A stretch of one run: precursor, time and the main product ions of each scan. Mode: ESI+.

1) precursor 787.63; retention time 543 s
165.091	100
137.060	24
166.095	14
277.180	10
203.107	10
199.112	6
231.175	5
81.070	5
217.122	5
249.185	5
109.102	5
95.086	4
189.091	4
111.044	4
205.123	4
135.117	4
69.071	4
177.092	4

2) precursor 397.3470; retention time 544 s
109.065	100
97.065	96
95.086	19
69.071	16
81.070	15
109.101	14
83.086	13
97.102	12
123.081	10
107.086	10
135.117	10
123.117	8
121.102	8
147.117	8
161.132	8
149.132	7
93.070	7
83.050	7

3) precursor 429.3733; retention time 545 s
165.091	100
57.071	17
163.112	15
71.086	14
177.091	13
205.122	13
191.107	12
149.096	10
85.102	7
95.086	7
175.112	6
81.070	6
166.094	5
69.071	5
219.138	5
164.083	4
109.101	4
201.127	3

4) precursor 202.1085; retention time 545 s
161.082	100
120.056	16
202.109	14
79.029	6
93.045	6
179.092	6
64.008	5
64.011	4
162.087	4
134.071	4
145.101	4
159.117	4
121.063	3
68.050	3

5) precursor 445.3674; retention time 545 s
165.091	100
69.070	71
57.071	55
203.106	52
83.086	51
151.075	48
177.091	43
71.086	42
81.070	37
97.101	33
95.086	32
85.102	26
55.055	25
191.107	23
179.070	21
139.075	18
109.101	18
111.117	12

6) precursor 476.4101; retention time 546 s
167.070	100
81.070	26
151.075	22
57.070	20
95.086	19
193.086	18
71.086	17
207.101	17
109.101	16
85.101	14
83.086	9
97.101	8
165.055	8
179.070	8
165.091	7
203.106	6
69.070	6
121.102	5

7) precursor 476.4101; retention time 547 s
167.070	100
57.071	31
151.076	25
71.086	21
95.086	19
85.102	19
109.102	17
207.102	17
168.074	16
81.070	14
193.086	14
83.086	14
69.070	13
165.055	8
165.090	8
177.091	6
311.295	6
189.090	6

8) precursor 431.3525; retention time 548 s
167.070	100
165.091	39
57.071	39
151.076	33
71.086	30
165.055	16
207.102	15
85.102	15
193.086	14
69.071	13
166.095	12
64.049	10
189.091	10
83.086	9
95.086	9
81.071	9
177.091	9
203.107	9

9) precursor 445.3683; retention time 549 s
165.091	100
69.071	52
203.107	46
83.086	46
151.075	40
57.071	39
71.086	31
81.070	27
177.091	26
55.055	25
97.102	23
95.086	19
189.091	19
191.107	17
85.102	16
149.096	16
109.102	16
139.075	13

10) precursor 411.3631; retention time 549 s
411.363	100
81.070	79
163.148	31
95.086	22
69.071	19
83.086	15
107.086	13
109.101	13
157.101	11
121.101	10
149.133	10
135.117	10
107.049	9
71.086	9
85.102	8
57.071	8
123.117	7
97.101	7

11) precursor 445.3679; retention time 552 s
165.091	100
57.071	68
83.086	65
69.070	64
203.106	58
71.086	54
151.075	48
97.102	48
95.086	42
177.091	40
109.101	40
81.070	34
139.075	33
55.055	29
137.096	26
85.102	25
149.096	24
189.091	23

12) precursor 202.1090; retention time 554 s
161.082	100
120.056	16
202.109	11
179.093	6
93.045	5
79.030	5
162.086	4
134.071	4
121.064	4
68.050	3
119.061	3
145.102	3

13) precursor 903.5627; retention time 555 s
538.257	100
537.250	88
503.244	74
565.245	71
521.255	43
547.233	24
493.262	18
465.228	17
539.261	16
607.255	15
566.247	15
504.248	15
466.235	11
581.277	11
494.266	9
477.266	8
625.266	8
522.259	8

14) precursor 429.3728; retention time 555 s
165.091	100
57.071	17
205.122	14
177.091	14
163.112	14
191.107	13
71.086	12
149.096	11
95.086	8
164.083	8
85.102	7
81.070	6
69.070	5
166.094	5
175.112	5
219.138	5
109.101	5
83.086	4

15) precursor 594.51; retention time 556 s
85.102	100
113.096	88
311.294	71
57.070	59
295.228	51
71.086	32
277.216	28
59.050	27
133.101	27
93.070	27
95.086	26
81.070	25
107.086	24
165.128	24
163.111	22
83.086	21
105.070	21
69.071	20

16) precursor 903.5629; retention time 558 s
538.258	100
537.250	77
503.245	74
565.245	73
521.256	42
547.234	23
504.248	17
493.262	17
566.249	16
607.256	15
539.261	15
465.229	12
494.267	11
466.236	11
581.277	10
625.266	10
548.240	8
522.260	8

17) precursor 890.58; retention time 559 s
532.243	100
533.246	100
561.241	54
560.238	53
531.240	37
516.248	36
504.248	35
593.267	34
517.251	33
505.252	30
486.239	29
592.264	28
551.257	28
550.253	28
487.245	22
534.250	21
515.243	20
559.235	17

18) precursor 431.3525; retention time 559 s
167.070	100
57.071	34
151.075	30
165.091	27
71.086	24
69.071	22
85.102	15
83.086	14
165.055	14
207.102	13
193.086	12
97.102	11
81.070	10
189.091	10
95.086	9
179.070	9
177.091	8
55.055	8

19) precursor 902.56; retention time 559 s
503.245	100
538.258	97
565.245	95
537.250	93
521.256	50
547.234	29
493.262	17
607.255	15
465.229	14
581.277	11
466.237	10
625.266	10
491.203	10
519.239	9
492.206	9
579.262	8
606.248	8
477.273	8

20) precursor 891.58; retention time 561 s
533.246	100
534.249	73
532.243	71
561.242	55
562.245	41
517.251	41
505.252	37
593.267	34
560.239	31
516.247	29
551.257	28
504.248	28
487.243	26
518.254	25
594.270	25
486.238	22
550.253	21
552.260	20

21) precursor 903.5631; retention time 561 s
538.258	100
565.246	82
503.245	78
537.251	73
521.256	43
547.235	27
566.249	21
607.257	18
504.249	17
493.265	16
465.230	15
539.261	15
466.234	11
581.275	9
494.269	9
491.205	9
492.206	8
522.261	8

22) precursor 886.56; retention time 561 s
531.240	100
559.235	52
503.245	41
515.245	33
591.261	31
549.251	25
485.235	24
547.234	14
609.272	12
521.261	11
548.242	11
475.211	11
541.224	9
459.218	6
477.226	6
513.229	5
486.204	5
607.256	4

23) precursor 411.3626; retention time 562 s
109.065	100
97.065	93
69.071	22
83.086	20
81.070	16
95.086	14
109.102	11
83.050	10
123.081	10
97.102	9
121.101	8
107.086	8
57.071	8
93.070	7
163.148	7
55.055	6
135.117	6
149.133	5

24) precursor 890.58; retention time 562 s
532.243	100
533.246	91
560.238	51
561.241	50
504.248	36
516.248	36
531.240	34
517.252	31
593.267	30
486.239	29
505.252	29
550.253	27
592.264	27
551.258	24
487.247	20
515.243	19
534.250	18
503.244	16

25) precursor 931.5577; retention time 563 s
547.235	100
575.230	41
503.248	37
607.256	36
635.251	26
501.229	23
531.240	22
548.241	21
519.241	17
557.220	16
529.225	14
537.253	14
475.208	13
565.246	11
603.225	11
579.260	10
576.234	8
502.232	7

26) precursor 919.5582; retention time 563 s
547.235	100
607.257	84
503.249	76
563.232	59
613.268	55
641.263	52
267.150	40
517.229	39
268.157	39
535.236	34
548.244	34
597.235	32
579.263	32
553.252	32
591.225	32
536.242	30
253.134	26
69.070	26

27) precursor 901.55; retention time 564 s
565.246	100
519.240	70
503.240	51
529.225	45
563.230	42
517.224	42
501.232	39
491.199	39
499.214	35
623.251	25
518.233	25
535.238	24
492.214	21
564.235	21
527.210	19
537.259	18
505.225	15
536.246	14

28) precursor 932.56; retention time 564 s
547.235	100
548.238	61
575.230	39
503.249	37
607.255	33
531.240	28
501.231	26
635.250	24
608.259	23
576.233	21
504.252	19
519.241	19
537.254	16
502.241	15
557.216	14
565.247	14
520.248	14
529.225	13

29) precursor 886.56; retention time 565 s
531.240	100
559.235	53
503.245	41
515.245	33
591.261	32
549.250	25
485.234	23
547.234	16
609.271	12
521.261	12
475.211	11
548.241	10
541.224	9
459.217	7
486.204	5
477.225	5
513.229	5
607.255	5

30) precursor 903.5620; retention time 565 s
565.245	100
538.258	99
503.246	90
537.251	77
521.257	42
547.236	39
519.240	32
566.251	32
607.257	22
504.252	22
491.204	22
492.208	20
520.245	17
539.261	15
465.228	14
501.231	13
466.236	13
493.259	12

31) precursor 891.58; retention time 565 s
533.246	100
532.243	70
534.249	67
561.241	53
562.243	43
517.251	36
505.251	34
593.267	34
560.238	32
516.247	31
551.256	29
487.244	25
594.270	24
550.252	24
504.249	23
486.237	22
552.259	21
518.254	21

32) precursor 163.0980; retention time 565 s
122.072	100
54.035	94
163.098	80
136.087	59
81.045	58
121.064	9
95.061	9
80.038	7
97.077	5
140.082	4
68.050	4

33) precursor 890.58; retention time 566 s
532.244	100
533.247	98
560.238	52
561.241	52
504.249	39
516.248	36
531.241	36
505.252	33
517.252	32
593.268	31
592.265	30
486.239	27
550.254	26
551.258	25
487.246	24
515.243	20
534.250	19
503.245	18

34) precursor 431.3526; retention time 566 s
167.071	100
151.076	35
165.091	33
57.071	31
71.086	30
85.102	17
165.055	16
193.086	14
69.071	13
207.102	12
83.086	10
189.092	10
95.086	10
81.071	9
109.102	9
179.070	9
416.206	8
177.091	8

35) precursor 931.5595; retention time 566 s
547.236	100
607.257	45
575.231	43
503.248	31
531.241	29
501.231	26
635.253	26
548.239	21
565.248	19
557.220	17
519.242	16
537.254	14
603.226	13
529.227	12
475.206	12
579.261	10
576.237	9
502.231	9

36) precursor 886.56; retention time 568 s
531.241	100
559.236	54
503.246	37
515.246	34
591.262	33
549.252	24
485.235	22
609.273	14
521.261	11
475.212	11
547.235	10
548.243	9
541.225	8
459.218	7
486.205	5
477.227	5
513.231	5
550.260	4

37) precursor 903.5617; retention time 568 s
565.247	100
538.260	84
503.248	79
537.253	71
547.236	46
519.241	37
607.257	35
521.260	34
566.252	31
491.204	28
492.211	25
501.232	24
504.255	19
520.247	19
548.240	18
625.268	13
579.263	12
564.239	12

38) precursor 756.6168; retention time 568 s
423.328	100
424.331	18
483.348	17
405.316	6
189.165	6
233.155	4
484.353	3

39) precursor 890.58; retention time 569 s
533.245	100
532.243	99
560.237	53
561.240	50
516.247	39
531.239	37
504.247	36
593.266	33
517.251	32
505.251	31
592.263	31
486.239	29
551.256	28
550.252	28
487.246	24
515.242	21
534.250	20
559.235	17

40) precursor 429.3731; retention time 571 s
165.091	100
57.071	19
163.112	18
191.107	15
71.086	15
177.091	14
205.123	14
149.096	12
85.102	9
95.086	7
175.112	6
219.138	5
166.095	5
81.070	5
69.071	5
109.102	5
164.083	4
201.128	4

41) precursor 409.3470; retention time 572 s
83.086	100
409.347	74
81.070	55
69.070	32
55.055	21
57.071	16
95.086	15
97.101	14
107.049	9
133.101	8
121.101	7
71.086	7
107.086	6
109.101	6
123.117	6
189.164	6
137.132	6
93.070	5

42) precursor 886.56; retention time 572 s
531.239	100
559.234	52
503.244	37
591.260	33
515.244	33
549.250	27
485.234	23
609.271	13
521.260	11
547.234	11
475.211	10
548.241	10
541.224	8
459.216	8
513.229	5
486.204	5
477.226	4
550.257	4

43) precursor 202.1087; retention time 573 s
161.082	100
120.056	18
202.109	14
179.093	6
93.045	6
134.071	6
79.030	6
145.101	5
162.087	5
121.064	4
175.098	4
159.117	4

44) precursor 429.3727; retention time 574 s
165.091	100
57.071	18
163.112	15
71.086	15
191.107	13
177.091	13
205.122	12
149.096	10
85.102	9
95.086	6
164.083	6
166.094	5
175.112	5
81.070	5
219.138	5
69.070	4
109.102	4
201.128	3

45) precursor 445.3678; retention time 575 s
69.071	100
57.071	93
139.076	78
83.086	69
71.086	69
137.060	64
151.076	51
95.086	47
97.102	45
81.070	45
55.055	37
177.091	36
165.091	35
85.101	31
109.102	27
165.055	27
111.117	26
107.086	26

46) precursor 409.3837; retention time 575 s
95.086	100
81.070	75
137.133	71
109.102	37
123.117	34
83.086	30
121.101	27
107.086	25
69.070	23
135.117	22
149.132	21
57.071	15
93.070	14
163.148	13
147.117	13
119.086	13
203.180	11
97.102	11

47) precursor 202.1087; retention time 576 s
161.082	100
120.056	16
202.109	12
93.045	6
179.093	6
162.087	5
134.071	5
79.030	4
145.101	4
121.063	4
159.117	4
119.060	3

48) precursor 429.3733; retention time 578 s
165.091	100
57.071	18
163.112	16
205.122	14
71.086	13
191.107	12
177.091	12
149.096	11
85.102	8
164.083	7
95.086	5
69.070	5
81.070	5
175.112	5
166.094	4
219.138	4
109.101	4
83.086	3

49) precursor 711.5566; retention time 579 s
423.326	100
405.315	12
64.035	11
189.164	10
424.331	9
379.300	6
95.086	5
64.038	5
483.348	5
175.149	4
81.070	4
187.148	4

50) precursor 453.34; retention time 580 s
187.037	100
318.792	28
336.804	25
308.808	21
226.894	8
325.811	8
188.041	8
285.817	8
287.831	7
208.884	4
291.804	4
363.790	4
95.086	4
326.818	4

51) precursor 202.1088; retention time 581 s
161.082	100
120.056	17
202.109	14
179.093	6
93.045	6
79.030	5
162.087	4
134.071	4
68.050	3
121.064	3

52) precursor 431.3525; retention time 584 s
167.070	100
57.071	36
151.075	33
165.091	32
71.086	25
165.055	16
85.102	15
207.101	15
69.070	14
193.086	13
95.086	13
83.086	12
179.070	10
189.091	9
81.070	9
166.094	8
97.101	8
203.106	8

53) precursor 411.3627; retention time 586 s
83.086	100
97.065	48
109.065	36
69.071	36
55.055	23
57.071	17
81.070	15
411.362	11
97.102	11
71.086	9
95.086	4
83.050	3
84.089	3

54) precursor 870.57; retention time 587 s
533.255	100
593.276	97
592.269	35
459.218	16
519.239	9
460.225	6
531.240	5
532.247	4
492.253	4

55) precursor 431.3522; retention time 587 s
167.070	100
57.071	31
151.075	30
165.091	27
71.086	27
193.086	16
85.102	15
69.070	15
207.102	13
165.055	13
189.091	10
95.086	10
83.086	10
179.070	9
81.070	8
109.101	8
203.107	8
97.101	7

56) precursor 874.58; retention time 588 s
595.282	100
594.279	100
534.258	92
535.262	88
593.274	42
533.255	31
596.285	22
536.265	20
461.227	15
460.222	14
462.233	7
592.268	6
459.219	5
493.254	5
521.246	4
520.243	4
165.091	3

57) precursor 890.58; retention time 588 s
550.253	100
551.258	90
532.243	83
504.248	80
611.278	76
533.247	74
610.275	70
505.252	67
593.267	59
560.238	54
561.241	52
592.265	45
549.248	38
531.240	36
516.247	35
503.245	34
476.216	32
523.267	32

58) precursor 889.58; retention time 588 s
550.254	100
532.243	93
610.275	78
504.249	75
549.249	63
592.265	58
560.238	56
531.240	53
503.244	50
609.270	41
522.263	39
551.259	36
516.249	32
476.215	32
559.234	31
533.248	29
591.262	28
611.278	23

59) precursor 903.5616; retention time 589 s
519.242	100
565.245	84
592.270	55
537.255	55
547.234	54
531.241	51
566.249	45
520.248	43
503.252	43
533.261	38
491.199	35
459.218	34
607.255	33
625.268	33
501.232	29
492.205	28
564.235	27
597.272	26

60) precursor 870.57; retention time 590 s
533.255	100
593.276	92
592.268	34
459.218	17
519.238	9
460.224	7
531.239	6
532.246	4
492.253	4
461.233	4

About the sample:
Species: Euphorbiaceae
Acquired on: Q-Exactive Plus
Preparation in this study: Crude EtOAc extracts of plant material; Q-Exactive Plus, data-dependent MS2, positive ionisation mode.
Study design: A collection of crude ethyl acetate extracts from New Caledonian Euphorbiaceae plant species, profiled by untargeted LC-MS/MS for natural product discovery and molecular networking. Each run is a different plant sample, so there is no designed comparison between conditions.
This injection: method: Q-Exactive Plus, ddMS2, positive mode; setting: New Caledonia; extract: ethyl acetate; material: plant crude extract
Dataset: New Caledonian Euphorbiaceae part1
MassIVE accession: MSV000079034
